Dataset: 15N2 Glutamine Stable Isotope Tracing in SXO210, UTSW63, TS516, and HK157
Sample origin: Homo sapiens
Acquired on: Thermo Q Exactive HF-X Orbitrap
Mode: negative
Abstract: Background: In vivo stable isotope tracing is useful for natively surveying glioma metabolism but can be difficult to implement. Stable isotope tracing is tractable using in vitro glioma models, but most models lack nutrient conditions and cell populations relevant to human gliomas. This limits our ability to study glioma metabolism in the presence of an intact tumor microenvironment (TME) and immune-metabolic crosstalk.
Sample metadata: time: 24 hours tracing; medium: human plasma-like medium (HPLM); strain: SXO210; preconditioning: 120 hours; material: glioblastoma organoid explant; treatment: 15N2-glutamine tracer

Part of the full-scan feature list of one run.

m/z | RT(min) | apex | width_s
174.992 | 8.55 | 1.8e5 | 33
244.023 | 8.55 | 1.5e5 | 9
269.249 | 8.55 | 1.0e5 | 25
168.989 | 8.55 | 9.5e4 | 21
242.985 | 8.55 | 9.3e4 | 26
121.054 | 8.57 | 6.1e5 | 17
329.097 | 8.57 | 2.7e5 | 6
389.035 | 8.57 | 1.5e5 | 5
163.004 | 8.57 | 1.3e5 | 19
373.061 | 8.57 | 1.3e5 | 6
300.491 | 8.57 | 1.1e5 | 23
182.044 | 8.59 | 7.9e5 | 8
161.059 | 8.59 | 5.9e5 | 8
116.072 | 8.59 | 4.5e5 | 9
351.079 | 8.59 | 1.7e5 | 6
367.053 | 8.59 | 1.7e5 | 6
129.092 | 8.59 | 1.3e5 | 40
185.082 | 8.59 | 7.8e4 | 13
101.080 | 8.59 | 5.4e4 | 8
232.925 | 8.60 | 6.3e5 | 8
142.051 | 8.60 | 5.8e5 | 9
198.018 | 8.60 | 4.2e5 | 7
292.892 | 8.60 | 2.2e5 | 8
280.021 | 8.60 | 1.6e5 | 6
387.077 | 8.60 | 1.1e5 | 5
254.961 | 8.60 | 9.9e4 | 16
165.026 | 8.62 | 6.6e5 | 19
160.065 | 8.62 | 4.0e5 | 9
133.027 | 8.62 | 2.4e5 | 6
264.047 | 8.62 | 1.9e5 | 7
89.043 | 8.62 | 8.4e4 | 9
131.071 | 8.62 | 6.5e4 | 8
122.023 | 8.64 | 2.0e5 | 181
94.995 | 8.64 | 1.2e5 | 32
218.067 | 8.64 | 1.0e5 | 7
80.012 | 8.64 | 8.1e4 | 13
165.045 | 8.66 | 1.1e5 | 7
166.025 | 8.68 | 2.0e5 | 8
127.015 | 8.68 | 1.8e5 | 159
227.202 | 8.68 | 1.2e5 | 26
233.155 | 8.68 | 8.0e4 | 11
127.040 | 8.68 | 7.0e4 | 10
225.062 | 8.68 | 5.2e4 | 7
215.068 | 8.70 | 6.0e5 | 10
109.041 | 8.70 | 5.5e5 | 5
351.013 | 8.70 | 5.0e5 | 11
91.030 | 8.70 | 2.6e5 | 7
366.986 | 8.70 | 2.0e5 | 11
89.026 | 8.70 | 1.9e5 | 18
340.924 | 8.70 | 1.6e5 | 16
220.945 | 8.70 | 1.2e5 | 33
231.018 | 8.70 | 1.1e5 | 8
84.009 | 8.70 | 9.6e4 | 13
103.040 | 8.70 | 9.6e4 | 14
335.902 | 8.70 | 8.2e4 | 11
108.021 | 8.70 | 7.7e4 | 17
344.006 | 8.70 | 7.3e4 | 9
123.009 | 8.70 | 7.1e4 | 9
306.083 | 8.70 | 6.5e4 | 7
154.012 | 8.70 | 5.5e4 | 9
181.010 | 8.72 | 2.0e5 | 33
418.902 | 8.72 | 6.8e4 | 6
77.040 | 8.74 | 6.1e5 | 14
187.001 | 8.74 | 3.6e5 | 29
258.921 | 8.74 | 3.6e5 | 19
291.084 | 8.74 | 2.2e5 | 11
132.982 | 8.74 | 2.2e5 | 13
276.932 | 8.74 | 1.9e5 | 21
284.979 | 8.74 | 1.9e5 | 20
276.099 | 8.74 | 1.5e5 | 8
157.006 | 8.74 | 1.1e5 | 18
164.728 | 8.74 | 8.8e4 | 9
246.981 | 8.74 | 8.3e4 | 10
173.046 | 8.76 | 1.2e5 | 15
171.139 | 8.76 | 1.1e5 | 28
333.024 | 8.76 | 9.7e4 | 8
116.973 | 8.76 | 8.4e4 | 13
259.921 | 8.76 | 7.5e4 | 5
297.244 | 8.76 | 6.9e4 | 13
236.919 | 8.76 | 5.1e4 | 11
165.009 | 8.78 | 4.5e5 | 5
353.028 | 8.78 | 4.0e5 | 14
225.217 | 8.78 | 3.1e5 | 15
144.067 | 8.78 | 1.5e5 | 11
247.022 | 8.78 | 1.3e5 | 20
114.980 | 8.78 | 1.2e5 | 20
218.986 | 8.78 | 1.0e5 | 13
299.027 | 8.78 | 7.5e4 | 20
199.134 | 8.78 | 5.7e4 | 10
72.009 | 8.78 | 5.3e4 | 16
313.053 | 8.80 | 3.0e5 | 11
120.035 | 8.80 | 2.0e5 | 29
269.005 | 8.80 | 2.0e5 | 16
262.955 | 8.80 | 1.2e5 | 16
257.925 | 8.80 | 9.2e4 | 18
165.003 | 8.82 | 4.6e5 | 9
145.051 | 8.82 | 2.6e5 | 11
137.004 | 8.82 | 1.5e5 | 33
119.032 | 8.82 | 1.1e5 | 39
90.028 | 8.82 | 9.8e4 | 24
